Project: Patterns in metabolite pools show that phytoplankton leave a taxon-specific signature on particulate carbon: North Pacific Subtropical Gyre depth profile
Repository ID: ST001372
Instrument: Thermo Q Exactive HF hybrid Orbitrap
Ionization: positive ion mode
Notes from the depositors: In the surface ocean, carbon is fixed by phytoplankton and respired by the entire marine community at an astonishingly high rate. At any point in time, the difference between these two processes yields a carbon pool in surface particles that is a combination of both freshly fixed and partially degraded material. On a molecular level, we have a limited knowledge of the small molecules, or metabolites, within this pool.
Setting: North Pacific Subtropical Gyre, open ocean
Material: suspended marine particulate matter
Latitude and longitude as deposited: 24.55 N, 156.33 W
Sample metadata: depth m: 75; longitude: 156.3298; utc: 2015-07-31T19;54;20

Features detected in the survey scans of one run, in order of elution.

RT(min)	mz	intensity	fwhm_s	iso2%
1.74	111.044	3.0e5	1	-
1.74	115.039	1.7e5	1	-
1.74	129.055	1.5e5	2	-
1.74	157.086	1.1e5	5	-
1.74	183.989	1.0e5	8	-
1.74	171.102	9.0e4	3	-
1.74	173.117	8.1e4	5	-
1.74	214.064	7.3e4	12	-
1.74	142.054	6.7e4	4	-
1.74	141.055	6.2e4	5	-
1.74	123.081	5.6e4	105	-
1.74	211.170	5.0e4	7	-
1.74	137.107	4.6e4	8	-
1.74	153.066	4.3e4	13	-
1.74	186.118	4.9e4	33	-
1.75	213.283	5.2e4	7	-
1.75	150.040	4.0e4	9	-
1.76	94.546	2.7e5	10	-
1.76	134.064	7.7e4	10	-
1.76	214.901	4.7e4	7	-
1.76	213.077	5.0e4	7	-
1.77	180.575	7.3e4	2	-
1.77	216.096	2.3e5	14	-
1.77	193.144	1.9e5	5	-
1.77	157.086	9.8e4	3	-
1.77	186.981	5.4e4	8	-
1.77	211.062	4.4e4	4	-
1.77	187.133	4.0e4	3	-
1.78	215.125	5.9e5	6	-
1.78	238.201	1.0e5	5	-
1.78	151.098	4.6e4	8	-
1.78	142.052	7.9e4	2	-
1.78	116.053	6.5e4	5	-
1.79	127.050	1.8e5	5	-
1.79	109.029	1.6e5	4	-
1.79	120.981	6.3e4	6	-
1.79	239.149	5.4e4	15	-
1.79	196.550	4.7e4	20	-
1.79	121.101	4.3e4	28	-
1.79	123.092	4.0e4	22	-
1.80	110.522	1.9e5	9	-
1.80	180.575	8.6e4	2	-
1.81	207.029	4.6e4	3	-
1.81	243.120	1.1e5	4	-
1.81	142.052	9.2e4	4	-
1.82	157.086	8.2e4	4	-
1.82	144.138	6.4e4	20	-
1.82	162.149	5.3e4	2	-
1.82	217.107	4.3e4	9	-
1.82	159.560	4.1e4	3	-
1.82	148.019	4.0e4	21	-
1.83	246.170	1.3e5	4	-
1.83	131.156	4.0e4	1	-
1.84	197.117	4.6e4	8	-
1.84	148.087	4.2e4	18	-
1.84	94.547	2.2e5	3	-
1.85	150.027	1.1e5	8	-
1.85	189.959	4.3e4	17	-
1.85	121.029	4.3e4	4	-
1.85	259.100	1.0e5	4	-
1.85	183.088	4.3e4	16	-
1.85	135.117	4.1e4	8	-
1.85	204.139	4.0e4	2	-
1.86	94.546	2.4e5	5	-
1.86	190.050	5.0e4	8	-
1.87	167.034	1.4e5	7	-
1.87	210.998	9.3e4	7	-
1.87	118.062	4.0e4	7	-
1.87	180.575	9.2e4	6	-
1.87	157.086	8.8e4	5	-
1.88	183.102	1.1e5	14	-
1.88	171.102	7.7e4	10	-
1.88	407.093	5.6e4	3	-
1.88	240.181	4.9e4	2	-
1.88	165.091	4.1e4	6	-
1.88	211.062	4.0e4	2	-
1.88	110.522	2.0e5	4	-
1.88	385.111	1.5e5	3	-
1.89	111.044	3.8e5	1	-
1.89	109.029	3.5e5	1	-
1.89	113.024	2.5e5	2	-
1.89	129.055	1.6e5	2	-
1.89	115.039	1.2e5	2	-
1.89	141.055	7.9e4	3	-
1.89	120.981	5.5e4	7	-
1.89	171.088	4.3e4	21	-
1.89	137.096	4.1e4	3	-
1.89	158.081	4.0e4	8	-
1.90	160.097	4.5e4	30	-
1.90	218.975	4.1e4	3	-
1.91	325.140	4.5e4	2	-
1.92	191.090	4.3e5	3	-
1.92	209.120	6.3e4	3	-
1.92	208.116	7.1e5	3	-
1.92	298.223	5.9e4	3	-
1.93	259.115	1.2e5	3	-
1.93	159.092	7.6e4	4	-
1.93	144.081	7.4e4	3	-
1.93	98.097	7.1e4	190	-
1.93	253.165	6.2e4	3	-
1.93	221.092	5.3e4	3	-
1.93	270.191	4.6e4	2	-
1.93	186.981	4.5e4	5	-
1.93	146.060	1.5e5	4	-
1.93	227.079	8.8e4	3	-
1.93	130.065	6.4e4	4	-
1.93	275.146	5.5e4	3	-
1.93	206.140	4.4e4	37	-
1.93	123.092	4.3e4	29	-
1.93	178.109	4.2e4	12	-
1.93	211.170	4.0e4	4	-
1.94	132.081	5.6e4	3	-
1.94	203.081	5.0e4	2	-
1.94	227.175	4.6e4	3	-
1.94	237.087	4.1e4	3	-
1.94	94.546	2.2e5	7	-
1.94	127.050	1.7e5	3	-
1.94	201.135	3.9e4	7	-
1.95	216.096	1.9e5	7	-
1.96	127.050	1.4e5	2	-
1.96	180.575	7.5e4	3	-
1.96	118.062	4.6e4	20	-
1.96	299.258	4.5e4	39	-
1.97	197.117	3.9e4	4	-
1.97	213.283	5.6e4	6	-
1.97	165.091	4.1e4	5	-
1.98	214.901	5.2e4	6	-
1.98	214.115	5.8e4	3	-
1.98	246.170	5.2e4	6	-
1.99	148.080	4.2e4	18	-
2.00	110.522	2.0e5	9	-
2.00	223.154	6.0e4	3	-
2.00	99.014	5.1e4	48	-
2.00	94.547	2.1e5	7	-
2.00	130.967	6.1e4	147	-
2.01	127.050	1.9e5	6	-
2.01	129.055	6.8e4	5	-
2.01	180.574	5.4e4	5	-
2.01	141.054	3.9e4	4	-
2.02	187.133	4.8e4	19	-
2.02	193.013	7.8e4	3	-
2.03	94.547	2.1e5	5	-
2.03	141.091	1.7e5	12	-
2.04	159.102	5.9e4	10	-
2.05	168.096	4.4e4	3	-
2.06	150.085	4.6e4	8	-
2.07	94.546	2.1e5	11	-
2.07	157.086	8.2e4	3	-
2.07	312.165	5.2e4	4	-
2.07	213.283	4.6e4	3	-
2.08	317.121	1.7e5	4	-
2.08	167.034	5.4e4	4	-
2.09	327.201	2.2e5	4	-
2.09	349.183	2.1e5	4	-
2.09	328.197	1.4e5	4	-
2.09	340.197	7.8e4	4	-
2.09	171.102	6.5e4	3	-
2.09	180.575	5.9e4	5	-
2.09	344.228	4.4e5	3	-
2.09	333.152	2.1e5	4	-
2.09	372.259	1.8e5	4	-
2.09	127.050	1.7e5	1	-
2.10	356.228	9.1e4	4	-
2.10	214.115	7.2e4	4	-
2.10	311.170	5.3e4	3	-
2.10	183.088	4.5e4	10	-
2.11	275.113	1.1e5	10	-
2.11	214.064	7.0e4	9	-
2.11	210.019	4.4e4	92	-
2.11	148.087	4.1e4	21	-
2.12	298.097	2.7e5	3	-
2.12	115.964	6.2e4	149	-
2.12	122.060	5.6e4	32	-
2.12	314.092	1.3e5	3	-
2.12	180.575	6.5e4	4	-
2.13	98.513	5.9e5	183	-
2.13	111.044	4.2e5	1	-
2.13	113.024	3.0e5	1	-
2.13	200.038	1.9e5	3	-
2.13	109.029	1.6e5	3	-
2.13	129.055	1.4e5	2	-
2.13	115.039	1.3e5	4	-
2.13	145.050	1.2e5	2	-
2.13	157.086	1.1e5	90	-
2.13	141.055	1.1e5	3	-
2.13	162.008	5.7e4	4	-
2.13	163.075	5.6e4	149	-
2.13	241.216	4.9e4	118	-
2.13	151.075	4.9e4	60	-
2.13	175.097	4.7e4	2	-
2.13	185.081	4.6e4	5	-
2.13	165.091	4.3e4	11	-
2.13	97.029	4.3e4	3	-
2.14	142.051	6.0e4	2	-
2.14	273.131	4.2e4	2	-
2.15	358.207	6.3e4	4	-
2.15	113.024	3.4e5	1	-
2.15	136.076	8.9e4	5	-
2.15	171.102	7.6e4	3	-
2.15	199.133	4.5e4	31	-
